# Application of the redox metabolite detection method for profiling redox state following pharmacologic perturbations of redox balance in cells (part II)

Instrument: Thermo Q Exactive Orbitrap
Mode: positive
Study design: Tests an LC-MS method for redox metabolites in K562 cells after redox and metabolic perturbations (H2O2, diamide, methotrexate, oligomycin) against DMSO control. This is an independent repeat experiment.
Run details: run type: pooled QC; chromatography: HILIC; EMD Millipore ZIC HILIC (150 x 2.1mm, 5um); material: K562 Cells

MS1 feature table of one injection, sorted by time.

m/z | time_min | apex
139.018 | 16.08 | 8.0e4
367.181 | 16.15 | 7.3e4
621.317 | 16.19 | 1.0e5
179.990 | 16.19 | 5.9e4
223.954 | 16.23 | 4.7e4
714.557 | 16.30 | 5.1e4
125.071 | 16.34 | 8.4e4
166.107 | 16.37 | 6.3e4
270.148 | 16.37 | 5.3e4
352.259 | 16.37 | 4.9e4
193.143 | 16.37 | 4.9e4
152.128 | 16.37 | 4.8e4
153.050 | 16.37 | 4.7e4
621.568 | 16.41 | 8.3e4
828.087 | 16.41 | 6.5e4
164.067 | 16.41 | 5.7e4
212.086 | 16.41 | 5.0e4
119.085 | 16.45 | 1.2e5
175.119 | 16.48 | 1.1e6
710.362 | 16.52 | 6.8e4
291.639 | 16.52 | 5.0e4
223.063 | 16.56 | 4.9e4
169.133 | 16.59 | 7.1e4
127.039 | 16.59 | 6.5e4
119.085 | 16.63 | 1.3e5
621.317 | 16.63 | 1.0e5
376.891 | 16.63 | 5.2e4
400.243 | 16.70 | 5.5e4
709.933 | 16.74 | 1.3e5
130.933 | 16.81 | 5.2e4
158.165 | 16.88 | 1.1e6
257.153 | 16.88 | 4.9e4
221.017 | 16.92 | 4.8e4
177.039 | 16.96 | 7.8e4
159.168 | 16.99 | 1.2e5
374.062 | 16.99 | 4.7e4
167.107 | 17.03 | 5.4e4
621.192 | 17.07 | 8.3e4
621.442 | 17.14 | 6.5e4
233.967 | 17.32 | 5.7e4
